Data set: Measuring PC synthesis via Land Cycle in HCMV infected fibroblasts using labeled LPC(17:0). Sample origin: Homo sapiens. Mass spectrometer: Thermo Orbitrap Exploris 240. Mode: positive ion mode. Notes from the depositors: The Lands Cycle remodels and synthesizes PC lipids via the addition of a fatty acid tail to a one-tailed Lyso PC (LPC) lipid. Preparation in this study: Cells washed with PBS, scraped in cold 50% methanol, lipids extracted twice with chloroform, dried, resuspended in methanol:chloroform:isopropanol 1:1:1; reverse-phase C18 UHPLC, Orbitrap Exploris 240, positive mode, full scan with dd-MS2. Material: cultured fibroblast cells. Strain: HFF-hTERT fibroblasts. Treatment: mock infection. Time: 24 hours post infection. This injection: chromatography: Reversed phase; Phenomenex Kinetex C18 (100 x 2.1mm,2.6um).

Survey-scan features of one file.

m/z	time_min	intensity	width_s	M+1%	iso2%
547.3587	4.55	2.6e5	13	20	-
438.3788	4.55	9.0e4	30	36	-
363.2893	4.57	1.8e5	13	29	-
598.3500	4.57	1.4e5	14	36	-
285.2423	4.57	1.2e5	12	27	-
649.4265	4.57	1.0e5	24	-	-
258.2701	4.57	9.0e4	21	-	-
415.2842	4.57	8.3e4	7	-	-
427.3610	4.57	7.5e4	14	-	-
578.2851	4.57	7.2e4	15	-	-
592.2594	4.57	6.5e4	11	-	-
504.3083	4.58	5.8e5	12	33	-
608.3920	4.58	3.4e5	13	38	-
594.3763	4.58	3.2e5	12	27	-
399.2506	4.58	1.1e5	5	-	-
336.3260	4.58	9.7e4	12	-	-
394.3527	4.58	7.2e4	15	-	-
614.4834	4.58	6.6e4	43	-	-
557.3065	4.58	5.6e4	16	-	-
535.3967	4.59	3.7e5	25	-	-
426.3577	4.59	1.6e5	13	-	-
580.3606	4.59	1.3e5	16	31	-
402.3941	4.59	1.3e5	12	30	-
616.4626	4.59	1.0e5	14	33	-
251.0467	4.59	9.6e4	13	-	-
551.3706	4.59	7.3e4	16	-	-
696.4441	4.59	7.0e4	12	-	-
482.4050	4.59	7.0e4	53	-	-
586.2426	4.59	6.8e4	14	-	-
524.3345	4.61	5.7e5	12	29	5
369.2998	4.61	3.9e5	21	26	-
359.3712	4.61	1.5e5	12	-	-
586.5037	4.61	6.2e4	15	-	-
556.3031	4.62	1.8e5	12	-	-
527.2939	4.62	1.3e5	12	-	-
291.0813	4.62	8.5e4	11	-	-
339.2892	4.64	3.4e5	12	26	-
528.4104	4.64	8.8e4	24	-	-
623.3162	4.65	1.9e5	12	-	-
645.2983	4.65	6.6e4	12	-	-
341.2684	4.65	5.5e4	18	-	-
358.3679	4.66	6.6e5	12	-	-
213.0369	4.66	3.3e5	12	17	-
614.5350	4.66	3.0e5	18	50	-
648.4230	4.66	2.9e5	24	-	-
536.4001	4.66	1.2e5	21	-	-
601.3345	4.66	1.1e5	12	-	-
606.3762	4.66	1.0e5	15	34	-
642.3422	4.66	8.7e4	13	-	-
226.0446	4.66	8.6e4	8	-	-
600.5195	4.66	6.7e4	12	-	-
674.5042	4.66	6.1e4	26	-	-
240.0603	4.66	5.9e4	12	-	-
530.3240	4.68	2.2e5	12	-	-
574.2878	4.68	7.2e4	11	-	-
454.3737	4.68	5.7e4	24	-	-
622.4074	4.69	2.8e5	16	32	-
314.3416	4.69	2.7e5	10	26	-
583.3240	4.69	2.3e5	12	42	-
303.2318	4.69	1.6e5	12	19	-
225.0368	4.69	1.1e5	13	-	-
624.3196	4.69	6.3e4	11	-	-
698.4385	4.69	5.8e4	11	53	-
620.3918	4.70	3.1e5	11	29	-
574.3500	4.70	2.8e5	13	39	-
572.3708	4.70	1.2e5	12	-	-
253.0681	4.70	6.8e4	12	-	-
553.3092	4.70	6.0e4	7	-	-
532.3031	4.72	1.7e5	12	34	-
674.4384	4.72	9.4e4	13	-	-
352.3209	4.72	9.0e4	11	-	-
586.4522	4.73	8.5e4	41	-	-
509.3065	4.73	7.4e4	11	-	-
552.3058	4.74	1.4e5	11	-	-
531.3273	4.74	7.5e4	11	-	-
530.2854	4.76	1.7e5	10	-	-
367.2842	4.76	1.6e5	10	27	-
285.2212	4.76	1.2e5	12	-	-
389.3050	4.76	1.1e5	12	-	-
355.0698	4.76	1.0e5	22	-	-
403.2326	4.76	7.8e4	6	-	-
219.2107	4.76	7.5e4	23	-	-
684.4438	4.76	5.9e4	9	-	-
550.3502	4.77	7.1e5	12	28	5
508.3032	4.77	2.6e5	11	-	-
552.2674	4.77	1.1e5	12	39	-
269.2474	4.77	6.5e4	12	-	-
634.4074	4.79	3.9e5	10	29	-
462.4152	4.79	6.1e4	7	-	-
636.4232	4.80	2.4e5	13	40	-
548.3709	4.80	1.7e5	12	34	-
506.3239	4.80	9.5e4	8	29	-
355.2816	4.80	9.3e4	9	-	-
280.2634	4.80	9.1e4	12	-	-
666.4336	4.80	7.6e4	12	-	-
702.3993	4.80	7.0e4	26	-	-
646.4075	4.80	6.6e4	12	-	-
661.4914	4.85	9.0e4	12	38	-
558.3187	4.85	7.2e4	9	26	-
344.3158	4.87	1.2e5	9	19	-
600.3659	4.87	6.8e4	10	-	-
698.4596	4.88	2.8e5	10	41	11
286.3014	4.88	8.6e4	15	-	-
258.2700	4.88	8.2e4	6	-	-
418.3890	4.90	3.2e5	9	30	-
438.2977	4.90	6.1e4	9	-	-
662.4388	4.91	3.1e5	16	43	-
515.3867	4.91	2.1e5	11	-	-
660.4231	4.91	1.6e5	12	46	-
237.2212	4.91	1.3e5	7	21	-
475.2969	4.91	9.1e4	24	-	-
390.3133	4.91	5.9e4	7	-	-
283.2630	4.92	9.3e4	11	26	-
510.3553	4.94	9.6e4	15	-	-
628.4992	4.95	6.2e4	8	-	-
259.2419	4.96	4.0e5	8	25	-
724.4753	4.96	2.6e5	8	42	16
287.2368	4.96	1.5e5	8	-	-
271.2056	4.98	2.6e5	9	25	-
482.3604	4.98	1.2e5	12	-	-
327.2292	4.98	7.4e4	5	-	-
480.3446	4.98	7.2e4	13	-	-
667.4784	4.98	6.9e4	4	65	-
305.2474	4.99	5.2e5	10	21	-
427.3028	4.99	9.4e4	9	35	-
679.4173	4.99	9.0e4	6	-	-
654.4336	4.99	8.2e4	9	43	-
645.4652	4.99	7.1e4	6	-	-
281.0510	4.99	5.7e4	12	-	-
511.5195	5.01	1.9e5	9	-	-
576.3034	5.01	1.5e5	7	30	-
606.4128	5.01	9.2e4	7	40	-
278.2453	5.02	4.7e5	10	20	-
674.4619	5.02	4.2e5	7	47	-
428.3733	5.02	1.7e5	10	-	-
492.3236	5.02	6.4e4	12	-	-
324.3260	5.02	5.8e4	10	-	-
574.3864	5.03	2.7e5	9	35	-
554.3214	5.03	2.6e5	7	27	-
391.3207	5.03	1.6e5	8	36	-
623.4522	5.03	1.0e5	6	66	-
738.4252	5.05	4.2e5	6	36	-
532.3395	5.05	3.8e5	8	33	-
659.2868	5.05	1.9e5	5	35	-
601.4393	5.05	1.2e5	4	-	-
570.4572	5.05	9.1e4	14	40	-
512.5229	5.05	8.8e4	8	-	-
540.4469	5.05	8.6e4	21	-	-
622.4075	5.06	2.6e5	9	35	-
674.4385	5.06	1.9e5	11	38	-
539.5508	5.06	1.2e5	10	40	-
694.4648	5.06	1.0e5	19	-	-
257.2608	5.06	6.7e4	5	-	-
584.4730	5.06	6.3e4	22	-	-
258.2700	5.07	2.2e5	8	-	-
336.3260	5.07	1.3e5	7	35	-
500.3945	5.07	1.2e5	25	-	-
326.3053	5.07	1.1e5	6	-	-
496.4206	5.07	9.8e4	16	-	-
724.4096	5.07	9.4e4	5	-	-
579.4263	5.07	8.8e4	5	82	-
526.4311	5.07	8.1e4	32	-	-
688.4541	5.07	7.5e4	14	-	-
504.3059	5.09	1.8e5	7	20	-
508.3761	5.09	1.4e5	10	-	-
557.4129	5.09	6.4e4	5	-	-
509.3430	5.09	6.2e4	7	-	-
530.3216	5.10	1.2e5	7	-	-
526.2879	5.10	9.1e4	7	-	-
668.4494	5.10	8.4e4	10	50	-
367.3205	5.10	7.6e4	8	-	-
354.3365	5.11	1.4e5	7	-	-
560.3343	5.11	1.0e5	6	-	-
726.4912	5.11	9.2e4	8	57	-
482.3240	5.13	2.7e5	7	28	-
239.2369	5.13	2.1e5	6	24	-
508.3396	5.13	1.5e5	7	-	-
422.2732	5.13	9.3e4	7	-	-
551.3901	5.13	9.1e4	6	-	-
221.2264	5.13	8.4e4	4	-	-
458.4010	5.13	7.9e4	8	-	-
432.4046	5.13	6.7e4	7	-	-
395.2366	5.13	6.1e4	6	-	-
513.3871	5.13	6.0e4	4	87	-
552.3035	5.13	5.9e4	6	-	-
374.3072	5.14	5.3e5	7	20	14
379.2626	5.14	4.5e5	7	21	6
401.2445	5.14	3.4e5	7	23	-
683.5425	5.14	3.1e5	6	41	-
397.2731	5.14	1.5e5	6	-	-
373.3107	5.14	1.3e5	7	-	-
415.2366	5.14	1.1e5	4	-	-
441.2801	5.14	8.7e4	6	-	-
393.2783	5.14	8.0e4	8	-	-
437.2186	5.14	7.0e4	6	-	-
709.5388	5.14	6.7e4	5	-	-
268.2634	5.14	5.7e4	6	-	-
483.2241	5.14	5.5e4	7	-	-
257.2475	5.16	2.9e5	7	22	-
423.2695	5.16	2.4e5	7	16	-
743.5425	5.16	1.8e5	7	38	-
546.3529	5.16	1.8e5	8	39	-
369.2401	5.16	1.6e5	7	29	-
285.2212	5.16	1.6e5	7	-	-
702.4700	5.16	1.3e5	14	50	-
378.2662	5.16	1.2e5	7	-	-
752.5063	5.16	1.1e5	7	-	-
400.2483	5.16	1.1e5	7	-	-
418.3141	5.16	8.8e4	5	-	-
686.5730	5.16	8.4e4	4	-	-
770.6668	5.16	7.6e4	4	-	-
602.3812	5.16	7.6e4	6	-	-
421.3096	5.16	7.1e4	7	-	-
646.4435	5.16	6.8e4	5	-	-
421.2537	5.16	5.8e4	5	-	-
357.2806	5.17	1.8e5	7	-	-
700.4539	5.17	1.8e5	8	31	-
416.3542	5.17	9.0e4	7	-	-
356.3522	5.17	6.4e4	12	-	-
388.3230	5.17	6.2e4	7	-	-
680.4490	5.18	1.3e5	8	-	-
699.2547	5.18	8.5e4	22	-	-
700.2520	5.18	6.5e4	21	-	-
304.2609	5.20	1.6e5	7	30	-
265.2525	5.20	1.4e5	8	-	-
572.4365	5.20	9.2e4	22	-	-
416.3733	5.20	8.7e4	7	40	-
247.2419	5.20	6.6e4	7	-	-
705.4888	5.21	1.6e5	12	-	-
682.4648	5.21	8.1e4	10	49	-
537.5351	5.21	7.5e4	7	-	-
314.3053	5.24	1.1e5	7	-	-
598.4886	5.24	6.8e4	9	-	-
769.5455	5.24	6.5e4	3	-	-
560.4156	5.24	6.5e4	3	-	-
681.4526	5.24	5.6e4	16	-	-
534.3552	5.24	5.6e4	5	-	-
550.3865	5.25	1.8e5	15	-	-
372.3472	5.25	1.5e5	16	-	-
343.1691	5.25	1.2e5	9	21	-
530.4203	5.25	8.9e4	12	32	-
747.5333	5.25	6.0e4	5	85	-
706.4918	5.25	5.7e4	7	-	-
704.4855	5.27	3.4e5	12	-	-
374.2901	5.27	2.5e5	5	23	-
662.4999	5.27	6.0e4	12	60	-
554.4624	5.27	5.6e4	7	-	-
270.2790	5.28	1.6e5	13	27	-
725.5199	5.28	1.1e5	5	48	-
706.4647	5.29	1.0e5	9	55	-
703.5071	5.31	1.6e5	4	80	-
258.2701	5.31	1.3e5	11	-	-
726.4910	5.31	8.9e4	6	41	41
408.3683	5.31	8.7e4	7	-	-
703.5376	5.31	8.1e4	9	-	-
391.3418	5.32	4.4e5	6	24	-
714.4697	5.32	1.4e5	9	45	-
708.4806	5.32	1.0e5	8	-	-
704.5411	5.32	5.9e4	6	-	-
247.2420	5.32	5.9e4	7	-	-
452.3945	5.32	5.8e4	30	-	-
664.4546	5.33	2.6e5	10	44	12
681.4938	5.33	1.7e5	5	85	-
439.3203	5.33	1.4e5	7	-	-
492.4620	5.33	6.0e4	7	-	-
297.2787	5.33	5.8e4	9	-	-
678.4698	5.35	5.4e5	8	40	10
696.4804	5.35	4.0e5	8	35	-
659.4810	5.35	2.6e5	4	96	-
502.3525	5.35	5.6e4	18	-	-
637.4679	5.36	3.2e5	4	71	-
570.3998	5.36	2.1e5	5	33	-
575.3552	5.36	1.3e5	5	36	-
466.3290	5.36	8.9e4	6	-	-
654.4934	5.36	8.6e4	5	-	-
622.5149	5.36	8.5e4	28	-	-
674.4830	5.36	7.6e4	3	-	-
628.1946	5.36	6.2e4	5	-	-
363.1566	5.36	5.9e4	67	-	-
383.3130	5.36	5.7e4	5	-	-
774.5354	5.36	5.7e4	3	-	-
487.4469	5.38	2.4e5	5	-	-
716.4857	5.38	5.6e4	16	51	-
420.3447	5.38	5.6e4	17	-	-
615.4548	5.39	3.7e5	4	60	-
345.2998	5.39	6.2e4	6	-	-
690.4699	5.40	1.7e5	12	44	-
367.2817	5.40	1.3e5	6	-	-
327.2892	5.40	1.1e5	7	-	-
593.4419	5.42	3.3e5	4	69	-
439.3392	5.42	1.9e5	6	32	33
419.2368	5.42	1.7e5	6	29	-
740.4853	5.42	9.1e4	10	66	-
417.3574	5.42	7.5e4	6	-	-
635.3297	5.42	6.4e4	5	-	-
730.5016	5.42	5.6e4	3	-	-
722.4960	5.43	3.2e5	7	43	11
398.3628	5.43	2.9e5	22	26	-
328.3209	5.43	1.0e5	5	-	-
455.3342	5.44	5.4e5	5	26	-
571.4288	5.44	3.8e5	3	70	-
415.3417	5.44	2.3e5	6	25	-
597.4836	5.44	9.1e4	3	-	-
450.3789	5.44	7.7e4	5	-	-
549.4157	5.47	2.4e5	3	72	-
702.4700	5.47	1.0e5	9	48	-
487.4468	5.48	3.2e5	5	35	-
527.4026	5.48	2.2e5	4	44	-
394.3468	5.48	1.7e5	8	32	-
265.2525	5.48	1.1e5	6	-	-
417.3363	5.48	9.3e4	7	-	-
1036.7706	5.48	8.1e4	3	-	-
508.3760	5.48	6.3e4	11	-	-
473.4312	5.48	6.2e4	5	-	-
317.3049	5.50	2.9e5	6	25	-
337.2711	5.50	9.6e4	5	-	-
434.1696	5.50	6.9e4	4	-	-
537.1914	5.50	6.8e4	3	-	-
392.3369	5.50	6.6e4	7	-	-
440.3021	5.50	6.3e4	34	-	-
365.2833	5.50	6.2e4	5	-	-
397.2922	5.51	3.1e5	7	22	-
729.5632	5.51	1.1e5	4	41	-
315.2316	5.53	1.5e5	6	29	-
505.3895	5.53	1.4e5	3	52	-
476.4308	5.53	9.8e4	6	41	-
992.7446	5.53	7.7e4	4	75	-
693.6132	5.53	6.8e4	13	-	-
436.3429	5.53	6.7e4	24	-	-
536.3710	5.53	6.5e4	6	-	-
567.5820	5.54	1.3e5	6	44	-
226.2529	5.54	7.6e4	9	-	-
363.2520	5.54	7.6e4	12	-	-
693.5304	5.54	6.2e4	7	91	-
306.2766	5.55	4.8e5	7	19	-
948.7178	5.55	1.1e5	4	-	-
483.3765	5.55	9.3e4	4	-	-
360.3236	5.57	1.3e5	5	29	-
295.1943	5.57	1.2e5	4	-	-
355.2519	5.57	9.1e4	3	-	-
431.1690	5.57	7.4e4	4	-	-
790.5583	5.57	6.9e4	12	-	-
313.2050	5.57	6.8e4	3	-	-
904.6916	5.58	1.2e5	4	-	-
363.1817	5.58	1.1e5	5	-	-
677.5820	5.58	9.4e4	7	56	-
311.2944	5.58	6.6e4	37	-	-
724.5116	5.59	1.8e5	11	-	-
400.3420	5.59	1.1e5	7	-	-
706.5010	5.59	9.0e4	11	-	-
386.3436	5.59	7.7e4	3	-	-
311.1793	5.59	6.9e4	7	-	-
773.5864	5.61	5.6e5	4	54	-
714.6223	5.61	5.3e5	4	50	-
343.3205	5.61	5.1e5	5	32	-
444.3853	5.61	4.9e5	5	25	-
746.5945	5.61	4.2e5	4	-	-
486.4322	5.61	3.9e5	6	34	-
249.2576	5.61	3.7e5	5	-	-
768.6318	5.61	3.5e5	3	27	-
443.2678	5.61	3.5e5	6	37	-
726.6403	5.61	3.0e5	3	54	-
764.6050	5.61	2.6e5	4	-	-
423.2142	5.61	2.6e5	87	-	-
384.3157	5.61	2.3e5	5	-	-
810.7341	5.61	1.9e5	4	37	27
423.3080	5.61	1.9e5	6	-	-
860.6651	5.61	1.8e5	3	-	-
495.3076	5.61	1.7e5	5	-	-
679.5850	5.61	1.7e5	5	-	-
713.6259	5.61	1.6e5	5	-	-
664.5845	5.61	1.6e5	6	-	-
445.3489	5.61	1.5e5	5	-	-
797.7197	5.61	1.5e5	3	-	-
642.6026	5.61	1.4e5	4	-	-
653.5023	5.61	1.3e5	4	-	-
798.6983	5.61	1.1e5	3	-	-
790.6010	5.61	1.1e5	4	-	-
664.4547	5.61	1.1e5	7	-	-
466.2749	5.61	1.1e5	4	-	-
418.3889	5.61	8.7e4	5	-	-
448.2692	5.61	8.2e4	7	-	-
531.2716	5.61	7.7e4	40	-	-
428.3223	5.61	6.7e4	4	-	-
460.4358	5.62	7.0e5	5	38	-
397.2714	5.62	7.0e5	5	31	13
825.7323	5.62	6.5e5	4	-	-
406.2975	5.62	5.8e5	5	24	90
416.3541	5.62	4.9e5	5	25	15
450.3044	5.62	4.7e5	5	25	54
769.5720	5.62	4.5e5	4	51	-
812.7129	5.62	4.4e5	3	73	-
469.3113	5.62	4.0e5	5	-	-
784.6820	5.62	4.0e5	4	56	-
446.3453	5.62	3.7e5	5	17	-
769.6465	5.62	3.5e5	3	-	-
692.4854	5.62	3.2e5	7	43	-
798.7161	5.62	3.2e5	5	63	-
772.5907	5.62	3.0e5	4	-	-
1108.9305	5.62	2.9e5	3	-	-
